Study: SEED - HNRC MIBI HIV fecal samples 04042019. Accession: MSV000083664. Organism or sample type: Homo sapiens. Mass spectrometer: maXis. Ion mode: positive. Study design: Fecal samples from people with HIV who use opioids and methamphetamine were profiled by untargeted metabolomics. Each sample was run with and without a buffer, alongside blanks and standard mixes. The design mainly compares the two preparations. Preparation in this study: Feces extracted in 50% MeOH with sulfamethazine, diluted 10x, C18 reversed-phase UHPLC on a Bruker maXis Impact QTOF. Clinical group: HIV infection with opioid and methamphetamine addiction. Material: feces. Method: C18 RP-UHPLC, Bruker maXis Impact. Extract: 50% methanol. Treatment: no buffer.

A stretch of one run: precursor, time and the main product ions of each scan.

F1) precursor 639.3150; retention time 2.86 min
#m/z,Abund
187.1066,100
215.1011,13
188.1095,12
229.0935,11
184.0711,11
212.0667,10
142.0840,10
120.0812,8
402.7243,8
169.0976,8
129.1011,7
277.1167,7
243.1090,6
254.1606,5
343.1350,5
228.1363,5
311.1350,4
186.0877,4
309.0756,4
240.1352,4
510.3113,4
226.0844,4
102.0546,4
268.1372,4
127.0861,4
87.0559,4
315.1449,4
326.1069,4
365.1949,4
266.0781,3
300.1257,3
136.0729,3
314.1420,3
185.0562,3
627.9677,3
253.1142,3

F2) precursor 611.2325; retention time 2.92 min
#m/z,Abund
611.2349,100
173.1270,14
136.0753,9
129.1022,8
86.0960,7
215.1389,6
258.1078,6
201.1220,6
320.1301,6
84.0810,4
299.1700,4
166.0876,4
174.1301,4
481.2354,4
130.0500,4
157.0909,4
171.0722,4
259.1137,4

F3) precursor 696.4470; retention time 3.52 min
#m/z,Abund
133.0869,100
89.0608,52
177.1136,40
679.4212,19
221.1410,15
696.4426,14
87.0454,10
131.0709,7
175.0957,6
265.1680,6
680.4188,6
178.1173,6
134.0911,5
230.0783,4
353.2172,4
120.0812,3
309.1927,3
70.0660,3
86.0972,3
104.0549,3
136.0788,3
681.4288,3
132.1032,3
327.2086,3
219.1262,2
459.2786,2
263.1480,2
217.0858,2
185.0558,2
485.2967,2
121.0828,2
159.0981,2
173.1280,2
311.0520,2
90.0614,2
187.1049,2

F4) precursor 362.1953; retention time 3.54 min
#m/z,Abund
86.0970,100
362.1967,100
120.0808,75
327.0882,48
129.1026,44
84.0807,38
133.0872,37
110.0706,36

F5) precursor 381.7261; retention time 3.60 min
#m/z,Abund
136.0757,100
133.0842,69
120.0816,67
115.0861,44
86.0931,41
91.0546,38
123.0454,35
240.1116,35
84.0442,33
198.1228,32
233.0708,29
130.0659,29
250.1272,28
177.1083,26
226.1138,26
89.0608,26
147.0455,26
251.0827,26

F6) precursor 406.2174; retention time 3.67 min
#m/z,Abund
406.2163,100
86.0966,14
89.0577,11
403.7115,10
133.0859,8
177.1103,8
201.1207,7
143.1149,6
161.0592,6
110.0694,6
120.0804,5

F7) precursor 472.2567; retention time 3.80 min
#m/z,Abund
472.2560,100
133.0851,4
89.0591,4
469.2491,3
469.7495,3
177.1116,2
144.0766,2
470.2513,1
166.0897,1
221.1364,1
233.0687,1

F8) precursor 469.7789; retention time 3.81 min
#m/z,Abund
133.0851,100
89.0592,84
177.1117,51
144.0761,40
156.0766,19
166.0898,19
344.1725,18
134.0886,15
233.0698,14
240.1103,14
447.2325,14
221.1364,12
110.0727,11
218.0994,11
131.0712,11
277.0956,11
120.0790,7
188.1028,7
178.1141,7
189.0450,7
161.0649,7
435.2207,6
303.1440,6
199.1808,6

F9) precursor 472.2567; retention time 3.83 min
#m/z,Abund
472.2554,100
133.0853,5
89.0582,4
469.2427,4
469.7520,3
431.1452,3
177.1095,2
120.0783,2
277.0923,2
129.1012,1
144.0742,1
201.1250,1
166.0848,1
242.1302,1
90.0636,1
435.2219,1
70.0678,1
87.0997,1
470.2417,1
159.0892,1
227.1049,1
143.1165,1
84.0804,1
432.1533,1
86.0978,1
221.1313,1
265.1638,1
245.1909,1
327.1216,1
146.0639,1
135.1031,1

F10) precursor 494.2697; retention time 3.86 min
#m/z,Abund
494.2697,100
133.0853,3
89.0596,3
491.2597,3
177.1121,2
491.7641,2
144.0762,1
166.0893,1
492.2639,1
233.0710,1

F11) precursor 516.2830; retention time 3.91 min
#m/z,Abund
516.2827,100
133.0853,3
89.0595,3
513.2745,2
177.1120,2
513.7755,2
144.0765,2
166.0885,1
514.2767,1
221.1384,1

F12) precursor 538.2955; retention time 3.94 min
#m/z,Abund
538.2956,100
133.0855,3
177.1111,2
144.0765,2
535.2864,2
89.0592,2
535.7887,1
166.0896,1
221.1364,1
536.2911,1

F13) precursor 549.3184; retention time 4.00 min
#m/z,Abund
133.0852,100
89.0593,54
177.1117,45
144.0766,29
166.0891,17
221.1379,11
124.0792,6
376.2166,5
120.0795,5
178.1137,5
87.0440,5
331.1800,4
265.1649,4
86.0954,4
199.0959,4
102.0671,4
222.1387,4
122.0629,4
287.1482,3
375.2011,3
391.1995,3
134.0877,3
507.2679,3
525.2903,3
90.0633,3
481.2581,3
155.0973,3
435.2395,3

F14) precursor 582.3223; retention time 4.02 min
#m/z,Abund
582.3223,100
133.0848,3
89.0595,2
177.1113,2
144.0763,2
579.3145,1
166.0889,1
579.8129,1
188.1018,1
221.1379,1

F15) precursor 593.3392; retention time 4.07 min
#m/z,Abund
344.1724,100
343.1652,55
593.3329,39
345.1765,24
468.2490,23
469.2557,17
470.2607,6
133.0855,5
89.0594,4
346.1804,4
591.3179,3
177.1114,3
144.0764,2
285.1605,2
325.1562,1
467.2375,1
466.2324,1
471.2630,1
166.0885,1

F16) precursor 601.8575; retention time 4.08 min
#m/z,Abund
133.0849,100
177.1112,64
89.0610,45
144.0772,45
221.1392,22
86.0975,14
124.0802,12
129.1023,12
102.0657,12
131.0695,11
120.0820,10
155.1021,9
585.2830,9
229.1537,9
188.1032,8
157.1298,8
268.1387,8
600.3199,8
576.6329,8
166.0882,8
199.0932,8

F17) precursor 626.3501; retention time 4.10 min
#m/z,Abund
626.3491,100
623.0319,38
468.2487,18
593.3317,15
624.0360,11
344.1732,10
469.2544,7
594.3361,6
301.1536,3
541.0115,3
622.0325,3
343.1681,3
89.0597,3
595.3455,3
144.0763,3
133.0851,2
177.1114,2
345.1736,2
470.2634,2
623.3391,2
166.0894,2
623.8380,1
329.1537,1
456.9924,1
508.2100,1
617.3267,1
540.0032,1
624.3344,1
618.3331,1
221.1365,1
188.1041,1
559.0281,1
477.9875,1
478.9900,1
394.9729,1
542.0121,1

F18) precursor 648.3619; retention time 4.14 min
#m/z,Abund
648.3616,100
133.0855,5
144.0771,3
166.0892,2
89.0587,2
177.1148,2
645.8533,2
492.2415,1
188.1039,1
221.1402,1
645.3443,1
201.1241,1
159.0897,1
285.1079,1
611.3349,1

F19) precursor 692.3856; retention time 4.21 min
#m/z,Abund
692.3877,100
689.3720,6
133.0869,5
89.0586,4
689.3062,3
622.0292,3
156.0749,3
159.0937,3
166.0884,3
70.0648,3
120.0835,2
126.0550,2
643.5402,2

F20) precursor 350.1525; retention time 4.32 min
#m/z,Abund
180.0468,100
166.0853,78
152.0527,47
198.0571,30
148.0763,15
126.0914,13
153.0553,10
167.0872,8
181.0525,5
106.0667,4
83.0847,4
107.0729,3
182.0446,2

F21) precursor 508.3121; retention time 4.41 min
#m/z,Abund
121.0648,100
165.0918,29
89.0579,28
133.0839,18

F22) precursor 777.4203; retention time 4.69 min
#m/z,Abund
777.4255,100
86.0979,3

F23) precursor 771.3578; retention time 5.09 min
#m/z,Abund
771.3585,100
133.0853,4
768.3511,3

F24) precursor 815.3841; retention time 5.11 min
#m/z,Abund
815.3821,100
812.3439,3

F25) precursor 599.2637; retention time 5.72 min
#m/z,Abund
311.1261,100
142.9377,19
312.1290,15
313.1234,8
599.2596,8
329.1359,3
144.9347,1
181.9686,1
314.1288,1

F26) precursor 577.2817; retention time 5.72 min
#m/z,Abund
311.1262,100
142.9381,25
312.1301,16
313.1232,5
329.1367,3
144.9341,1
330.1413,1

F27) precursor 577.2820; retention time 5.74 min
#m/z,Abund
311.1258,100
142.9382,24
312.1302,15
313.1248,5
329.1372,3
144.9344,1

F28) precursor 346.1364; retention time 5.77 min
#m/z,Abund
136.9206,100
154.9312,51
172.9423,21
341.1314,12
190.9523,11
305.1059,5
243.1618,5
174.9381,5
225.1509,4
261.1728,4
323.1185,3
156.9259,2
138.9111,2

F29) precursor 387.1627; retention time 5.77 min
#m/z,Abund
136.9211,100
154.9316,58
172.9415,29
323.1176,21
305.1088,21
341.1280,19
190.9521,11
192.8783,5
359.1435,5
272.8324,5
138.9179,4
342.1335,4
243.1595,3
261.1716,3
228.9005,2
174.9364,2
308.8567,2
225.1544,2
105.0677,2
246.9080,2
140.9138,2
307.1054,2
156.9321,2
290.8459,1
344.8683,1
109.1017,1
306.1118,1
326.8634,1

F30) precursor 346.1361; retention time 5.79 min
#m/z,Abund
136.9206,100
154.9316,58
172.9413,20
305.1079,8
190.9529,8
138.9178,5
323.1185,5
156.9302,5
341.1270,4
259.1562,2
192.8822,2
223.1346,2
123.0435,2
261.1739,2
174.9371,2
243.1611,2
208.9626,2
